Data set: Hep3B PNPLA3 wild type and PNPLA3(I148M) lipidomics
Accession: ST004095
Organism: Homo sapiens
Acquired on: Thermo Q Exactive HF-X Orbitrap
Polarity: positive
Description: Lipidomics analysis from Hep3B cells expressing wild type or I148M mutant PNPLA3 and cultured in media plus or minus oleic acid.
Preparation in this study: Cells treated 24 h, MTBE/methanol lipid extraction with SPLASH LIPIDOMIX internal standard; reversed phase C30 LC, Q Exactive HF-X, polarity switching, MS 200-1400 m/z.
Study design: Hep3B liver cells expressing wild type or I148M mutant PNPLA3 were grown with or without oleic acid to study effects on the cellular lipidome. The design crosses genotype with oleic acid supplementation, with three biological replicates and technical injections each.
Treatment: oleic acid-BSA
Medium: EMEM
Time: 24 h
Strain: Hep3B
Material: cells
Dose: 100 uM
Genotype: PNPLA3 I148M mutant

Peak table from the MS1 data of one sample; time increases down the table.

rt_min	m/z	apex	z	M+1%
22.42	689.6439	7.3e6	1	51
22.42	603.5346	3.5e6	1	44
22.42	1031.9736	1.8e6	1	39
22.42	1011.8608	1.8e6	1	27
22.42	989.8330	1.2e6	-	-
22.42	247.2268	7.8e5	-	-
22.42	290.2688	6.9e5	-	-
22.42	1963.8319	6.1e5	-	-
22.44	1933.8051	3.8e6	1	161
22.44	352.2456	7.4e5	-	-
22.44	1101.0527	5.9e5	1	86
22.45	1092.9888	2.2e6	1	85
22.45	240.7231	6.9e5	-	-
22.47	663.6282	4.7e6	1	45
22.47	577.5187	4.4e6	1	42
22.47	1907.7879	4.1e6	1	126
22.47	983.8333	3.2e6	1	53
22.47	954.2344	1.2e6	-	-
22.47	955.2247	8.4e5	-	-
22.47	972.7230	7.7e5	-	-
22.48	971.7075	1.2e6	-	-
22.50	800.7271	1.9e6	-	-
22.50	1881.7736	1.6e6	1	118
22.50	906.8852	9.9e5	1	49
22.50	1033.9119	7.1e5	1	73
22.51	941.8505	8.5e6	1	72
22.51	992.9210	5.0e6	1	58
22.51	957.8245	2.8e6	1	58
22.51	551.5031	1.9e6	1	48
22.51	1856.7590	9.8e5	1	62
22.53	826.7429	1.3e6	1	57
22.53	1019.8887	8.0e5	1	48
22.53	739.5718	6.5e5	-	-
22.54	1052.9593	8.4e5	1	78
22.57	546.2850	7.8e5	-	-
22.57	996.9322	7.0e5	1	89
22.60	902.8169	5.7e6	1	71
22.60	876.8012	5.0e6	1	64
22.60	850.7851	2.0e6	1	63
22.60	930.8490	1.7e6	1	68
22.60	848.7699	1.6e6	1	63
22.60	874.7857	1.6e6	1	61
22.60	822.7542	7.9e5	1	52
22.62	717.6121	9.6e5	-	-
22.62	998.8941	6.6e5	1	78
22.62	824.7695	6.3e5	1	52
22.63	1007.8987	3.2e6	1	77
22.63	1058.9677	1.9e6	1	66
22.63	1023.8721	1.1e6	1	68
22.63	1026.9432	6.4e5	-	-
22.66	946.9158	4.1e6	1	76
22.66	750.7118	2.4e6	-	-
22.66	703.6559	1.3e6	1	35
22.66	1483.3914	1.2e6	1	119
22.68	1047.9285	3.4e6	1	73
22.68	981.8828	3.2e6	1	68
22.68	1032.9521	1.7e6	1	72
22.68	997.8550	1.1e6	1	58
22.69	1069.9874	2.9e6	1	63
22.69	1098.9992	1.7e6	1	72
22.69	1063.9028	1.0e6	1	80
22.69	1263.1873	8.2e5	1	124
22.71	647.6332	1.8e6	1	46
22.71	1068.9854	1.7e6	-	-
22.71	744.6950	6.2e5	-	-
22.72	920.9000	7.2e6	1	70
22.72	955.8667	1.0e6	1	69
22.72	925.8548	6.3e5	1	68
22.74	1092.9889	2.3e6	1	77
22.77	1436.3101	2.6e6	1	120
22.77	751.7114	1.9e6	1	47
22.77	621.6189	1.4e6	1	46
22.77	1076.0150	1.4e6	1	93
22.77	1212.9887	1.3e6	1	79
22.77	780.7222	1.2e6	1	54
22.77	1414.3327	9.1e5	1	102
22.77	243.2109	8.5e5	-	-
22.77	287.2731	6.0e5	-	-
22.78	1066.9732	2.7e6	1	78
22.78	894.8845	2.6e6	1	67
22.80	1457.3752	1.7e6	1	144
22.80	776.7277	1.4e6	1	62
22.80	1483.3919	7.5e5	1	103
22.80	1723.6230	7.2e5	1	120
22.83	234.0972	1.2e6	-	-
22.86	1037.8873	3.0e6	1	73
22.88	1072.9832	5.2e6	1	71
22.88	1040.9565	1.7e6	1	89
22.88	1059.0004	1.5e6	1	66
22.88	603.5345	1.2e6	1	46
22.88	802.7430	9.3e5	1	49
22.89	717.6744	2.3e6	1	46
22.89	1056.9896	1.3e6	1	92
22.89	1028.9157	6.6e5	-	-
22.91	1963.8506	1.0e6	1	130
22.92	1046.9682	6.2e6	1	78
22.92	1011.8700	3.7e6	1	67
22.92	1032.9848	1.7e6	1	67
22.92	577.5187	1.6e6	1	47
22.93	691.6600	1.9e6	1	47
22.95	1379.3275	1.4e6	1	85
22.95	934.9156	8.5e5	1	70
22.95	1938.8429	5.7e5	1	64
22.97	1020.9526	3.1e6	1	72
22.98	969.8824	5.9e6	1	66
22.98	986.8543	1.1e6	1	44
22.98	551.5037	6.7e5	-	-
23.06	1030.9741	3.7e6	1	73
23.11	1071.0050	6.2e6	1	74
23.11	760.6897	9.6e5	-	-
23.14	1004.9582	6.1e6	1	73
23.15	974.9476	5.7e5	1	71
23.17	1331.2500	1.3e6	1	97
23.17	1241.0208	7.9e5	1	85
23.22	948.9309	1.2e6	1	58
23.22	778.7443	1.0e6	-	-
23.23	978.9426	4.7e6	1	67
23.30	922.9152	7.9e5	1	61
23.30	1049.9441	6.0e5	1	69
23.32	760.6747	8.9e5	-	-
23.34	808.7541	1.6e6	1	65
23.34	1470.3958	1.2e6	1	113
23.34	735.7011	5.8e5	1	45
23.36	1492.3713	2.8e6	1	127
23.36	779.7399	1.9e6	1	52
23.36	1104.0456	1.7e6	1	86
23.36	757.6842	1.2e6	1	66
23.36	243.2110	8.2e5	-	-
23.36	257.2264	7.0e5	-	-
23.36	287.2731	6.2e5	-	-
23.36	773.6560	6.2e5	1	63
23.36	259.2419	6.1e5	-	-
23.37	1027.9114	8.6e5	-	-
23.37	1047.9990	8.0e5	-	-
23.38	1514.4376	1.4e6	1	82
23.40	1281.0526	2.2e6	1	93
23.40	1513.4381	8.4e5	-	-
23.40	778.7447	7.1e5	-	-
23.41	1023.9290	9.1e5	1	72
23.52	997.9135	1.3e6	1	79
23.52	1048.9839	7.3e5	1	69
23.55	760.6762	7.6e5	-	-
23.60	1435.3904	6.9e5	1	89
23.61	369.3516	2.9e6	1	29
23.61	1099.0364	1.4e6	1	90
23.66	1032.9889	5.7e5	1	84
23.71	1399.3122	6.0e5	1	121
23.78	1073.0207	1.8e6	1	78
23.81	1006.9727	5.9e5	1	65
23.88	1047.0048	1.6e6	1	71
24.01	1543.4847	6.7e6	1	124
24.01	780.7590	4.6e6	1	60
24.01	1548.4331	9.3e5	1	137
24.15	1020.9883	1.4e6	1	72
24.18	760.6893	9.5e5	-	-
24.27	760.6763	8.6e5	-	-
24.35	369.3514	6.4e6	1	27
24.35	1491.4533	2.5e6	1	110
24.35	754.7438	8.7e5	1	59
24.42	1101.0506	7.1e5	1	73
24.53	1075.0354	6.2e5	1	78
24.56	271.1515	1.7e6	-	-
24.78	369.3515	7.9e5	1	28
25.02	213.0870	1.4e6	-	-
25.02	217.1046	1.2e6	-	-
25.02	215.1253	5.8e5	-	-
25.04	226.9516	5.8e6	1	3
25.04	850.7854	4.0e6	1	56
25.04	874.7862	3.7e6	1	64
25.04	848.7705	3.2e6	1	67
25.04	930.8492	2.5e6	1	63
25.04	907.7725	2.2e6	1	61
25.04	881.7568	1.7e6	1	62
25.04	294.9390	1.6e6	-	-
25.04	822.7548	1.4e6	-	-
25.04	362.9263	1.4e6	-	-
25.04	430.9139	1.2e6	-	-
25.04	824.7691	1.0e6	-	-
25.04	929.8296	9.8e5	-	-
25.04	603.5351	9.5e5	-	-
25.04	242.9255	9.5e5	-	-
25.04	901.8042	7.7e5	-	-
25.04	577.5189	7.4e5	-	-
25.04	498.9014	6.9e5	-	-
25.04	356.9093	6.1e5	-	-
25.05	288.9221	1.3e6	-	-
25.05	272.9444	9.4e5	1	16
25.05	220.9347	7.5e5	-	-
25.07	230.1239	1.9e6	1	12
25.07	249.1547	9.6e5	1	18
25.08	211.0928	6.1e5	1	9
25.13	265.1323	5.8e5	-	-
25.15	246.1013	3.3e6	1	10
25.15	205.0748	7.2e5	1	8
25.18	227.0703	4.5e6	1	9
25.18	316.0017	7.2e5	1	10
25.18	285.2172	5.7e5	1	18
25.21	760.5851	5.0e6	1	43
25.21	786.6008	2.9e6	1	47
25.21	732.5537	1.9e6	1	48
25.21	758.5697	1.0e6	1	41
25.21	734.5692	1.0e6	1	42
25.21	701.6190	9.0e5	1	45
25.21	774.5638	7.0e5	1	42
25.21	496.3399	6.5e5	-	-
25.21	776.5788	6.4e5	1	39
25.21	226.0122	6.3e5	1	14
25.30	208.0395	1.9e6	1	8
28.73	760.5834	2.5e6	1	43
28.73	786.6005	1.0e6	1	48
28.73	758.5694	6.6e5	-	-
